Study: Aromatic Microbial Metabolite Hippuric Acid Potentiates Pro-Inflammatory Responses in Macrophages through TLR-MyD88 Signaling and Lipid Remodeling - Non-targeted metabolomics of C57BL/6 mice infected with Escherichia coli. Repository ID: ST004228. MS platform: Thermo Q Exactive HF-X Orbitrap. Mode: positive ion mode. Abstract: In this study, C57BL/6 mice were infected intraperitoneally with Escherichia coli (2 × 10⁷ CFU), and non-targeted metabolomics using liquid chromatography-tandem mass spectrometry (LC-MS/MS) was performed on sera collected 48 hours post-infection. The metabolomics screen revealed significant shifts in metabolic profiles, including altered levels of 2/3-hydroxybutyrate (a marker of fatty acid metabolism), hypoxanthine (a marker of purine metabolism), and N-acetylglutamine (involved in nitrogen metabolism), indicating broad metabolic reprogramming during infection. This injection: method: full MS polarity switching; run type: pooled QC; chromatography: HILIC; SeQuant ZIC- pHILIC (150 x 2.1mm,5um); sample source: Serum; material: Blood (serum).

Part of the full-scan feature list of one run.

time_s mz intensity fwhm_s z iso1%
904 239.1396 3.9e6 23 - -
905 122.0815 7.0e6 23 - -
905 118.0866 6.0e6 52 - -
905 88.0760 5.2e6 32 - -
905 59.0607 5.1e6 6 - -
907 152.1286 2.5e6 33 - -
907 374.9055 5.7e5 127 - -
912 59.0607 4.3e6 20 - -
913 194.0851 6.8e6 9 - -
913 172.1337 2.3e6 8 - -
914 135.1020 7.0e6 9 - -
918 172.1336 2.5e6 6 - -
923 239.1395 3.7e6 6 - -
923 376.8939 3.4e5 95 - -
925 149.0238 6.0e6 5 - -
925 552.8460 7.6e5 121 - -
925 176.9674 3.7e5 37 - -
927 152.1286 2.5e6 15 - -
929 61.0400 1.9e6 26 - -
930 88.0760 5.2e6 11 - -
930 239.1396 4.0e6 11 - -
930 210.0801 3.2e5 105 - -
931 122.0815 6.9e6 20 - -
931 172.1337 2.7e6 24 - -
931 123.0407 1.3e6 294 - -
931 256.1661 3.4e5 262 - -
935 114.0917 4.5e6 39 - -
937 176.9681 3.8e5 17 - -
937 176.9674 3.7e5 22 - -
938 158.9611 7.8e5 11 - -
938 259.9670 4.1e5 235 - -
939 235.9669 6.5e5 168 - -
940 171.1133 4.4e6 23 - -
940 239.1396 3.7e6 15 - -
941 149.0238 5.7e6 16 - -
941 550.8824 8.7e5 99 - -
942 374.9178 3.0e6 35 1 3
942 396.8877 3.9e5 18 - -
943 572.8641 8.1e5 7 - -
943 276.9311 3.0e5 9 - -
945 396.8998 2.3e6 7 - -
945 594.8462 5.6e5 7 - -
946 88.0760 5.0e6 56 - -
946 64.0161 3.3e6 5 - -
946 418.8818 1.8e6 7 - -
946 616.8281 4.5e5 6 - -
947 128.9539 5.6e6 3 - -
947 172.1337 2.2e6 17 - -
947 440.8639 1.3e6 7 - -
947 638.8102 3.6e5 6 - -
947 660.7924 2.6e5 5 - -
948 462.8458 1.1e6 6 - -
948 484.8279 4.1e5 7 - -
948 126.0553 3.4e5 28 - -
948 546.8285 2.6e5 7 - -
949 62.9821 2.5e6 5 - -
949 175.1195 8.0e5 16 - -
952 216.0671 3.7e5 37 - -
955 105.0427 4.0e6 4 - -
955 256.0595 3.9e5 11 - -
955 144.0660 3.4e5 24 - -
956 234.0777 4.6e6 39 - -
956 128.9488 8.1e5 4 - -
957 242.9177 6.7e6 30 - -
957 128.9508 2.3e6 4 - -
957 59.0607 2.0e6 20 - -
958 152.1286 2.7e6 47 - -
958 168.9412 4.1e5 10 - -
958 274.9005 3.2e5 13 - -
959 128.9493 8.4e5 10 - -
959 128.9618 5.8e5 6 - -
959 235.0810 3.7e5 21 - -
960 264.8996 5.2e6 26 - -
960 560.8111 2.8e5 28 - -
960 282.9102 2.7e5 25 - -
960 120.9726 2.6e5 34 - -
961 286.8815 3.2e6 23 - -
961 186.9445 4.4e5 26 - -
961 166.9754 3.7e5 18 - -
961 283.9442 2.6e5 27 - -
963 370.8640 5.5e5 21 - -
963 494.8651 5.5e5 21 - -
963 578.8475 4.1e5 21 - -
963 605.7940 4.1e5 17 - -
963 128.5292 4.0e5 16 - -
963 476.8286 3.7e5 16 - -
963 475.8748 3.6e5 16 - -
964 128.9655 1.7e6 9 - -
964 590.8577 1.1e6 12 - -
964 581.8392 8.4e5 15 - -
964 275.9402 7.5e5 18 - -
964 128.9594 6.6e5 16 - -
964 274.9035 6.0e5 16 - -
964 169.9805 4.0e5 19 - -
964 307.8968 3.3e5 11 - -
964 498.8104 2.9e5 21 - -
964 128.9704 2.7e5 12 - -
965 402.8833 6.6e6 16 1 5
965 694.8493 1.6e6 15 - -
965 674.8401 1.5e6 15 - -
965 517.8662 8.4e5 11 - -
965 128.9449 7.8e5 17 - -
965 128.9664 7.4e5 10 - -
965 410.8826 7.4e5 23 - -
965 102.9745 3.3e5 15 - -
965 261.1315 3.3e5 19 - -
965 591.3594 3.1e5 10 - -
965 583.8117 2.8e5 16 - -
965 447.3486 2.6e5 16 - -
966 424.8652 6.7e6 16 1 6
966 252.9289 5.8e6 18 1 3
966 486.8657 4.9e6 15 1 6
966 464.8839 3.9e6 16 - -
966 548.8664 3.7e6 16 1 8
966 632.8488 3.6e6 13 1 9
966 442.9018 3.2e6 18 - -
966 658.7762 2.3e6 13 - -
966 610.8670 2.1e6 17 1 15
966 636.7943 1.9e6 13 - -
966 676.8128 1.7e6 12 - -
966 314.9034 1.6e6 15 - -
966 128.9658 1.6e6 8 - -
966 392.8459 1.4e6 23 - -
966 173.0790 1.3e6 25 - -
966 698.7947 1.3e6 12 - -
966 147.9985 1.2e6 21 - -
966 643.8399 1.1e6 13 - -
966 58.7287 1.1e6 17 - -
966 601.8485 1.1e6 12 - -
966 58.7291 9.9e5 17 - -
966 354.8960 8.6e5 12 - -
966 360.8788 8.2e5 11 - -
966 68.7272 7.4e5 17 - -
966 128.9601 7.0e5 13 - -
966 499.8295 6.9e5 17 - -
966 497.8566 6.8e5 11 - -
966 230.9470 6.7e5 15 - -
966 539.8478 6.5e5 15 - -
966 348.8820 6.4e5 25 - -
966 727.8221 5.7e5 11 - -
966 326.9000 5.1e5 25 - -
966 633.3506 4.8e5 7 2 70
966 707.8127 4.8e5 12 - -
966 550.8389 4.7e5 9 - -
966 622.3592 4.5e5 15 2 57
966 85.2201 4.5e5 16 - -
966 747.8313 4.3e5 13 - -
966 190.9544 4.2e5 16 - -
966 444.8743 4.1e5 9 - -
966 634.8216 4.0e5 10 - -
966 582.7931 3.8e5 9 - -
966 226.9370 3.6e5 22 - -
966 276.9410 3.6e5 17 - -
966 335.1261 3.4e5 13 - -
966 95.2183 2.7e5 17 - -
967 530.8298 3.3e6 15 - -
967 592.8045 3.0e6 13 1 7
967 508.8479 2.8e6 15 - -
967 654.8307 2.3e6 13 1 13
967 592.8304 2.3e6 15 - -
967 716.8312 2.1e6 16 1 22
967 157.0840 1.9e6 20 - -
967 614.8123 1.8e6 15 - -
967 393.8650 1.5e6 11 - -
967 621.8577 1.4e6 11 1 18
967 466.8436 1.2e6 12 - -
967 559.8572 1.0e6 13 - -
967 212.0334 9.7e5 22 - -
967 413.8611 9.6e5 12 - -
967 432.8385 9.3e5 19 - -
967 541.8207 8.6e5 9 - -
967 528.8572 8.3e5 15 - -
967 413.8742 8.2e5 10 - -
967 705.8403 7.9e5 16 - -
967 720.7769 6.1e5 16 - -
967 537.8755 5.9e5 17 - -
967 698.7690 5.7e5 11 - -
967 696.8220 5.7e5 10 - -
967 561.8297 5.3e5 12 - -
967 665.8214 5.3e5 15 - -
967 85.2193 5.0e5 17 - -
967 684.8117 4.4e5 10 - -
967 432.8645 4.3e5 17 - -
967 656.8032 4.0e5 10 - -
967 261.1215 3.9e5 30 - -
967 455.8655 3.9e5 12 - -
967 477.8478 3.6e5 10 - -
967 95.2174 3.2e5 18 - -
967 675.3415 2.7e5 15 - -
968 570.8484 3.0e6 15 - -
968 358.8934 1.7e6 17 - -
968 435.8562 1.4e6 12 - -
968 579.8664 1.2e6 15 - -
968 663.8491 1.2e6 15 2 42
968 612.8393 1.2e6 9 - -
968 685.8307 9.2e5 12 - -
968 68.7266 8.5e5 17 - -
968 738.8134 8.5e5 13 - -
968 234.9239 7.3e5 17 - -
968 466.8562 7.2e5 16 - -
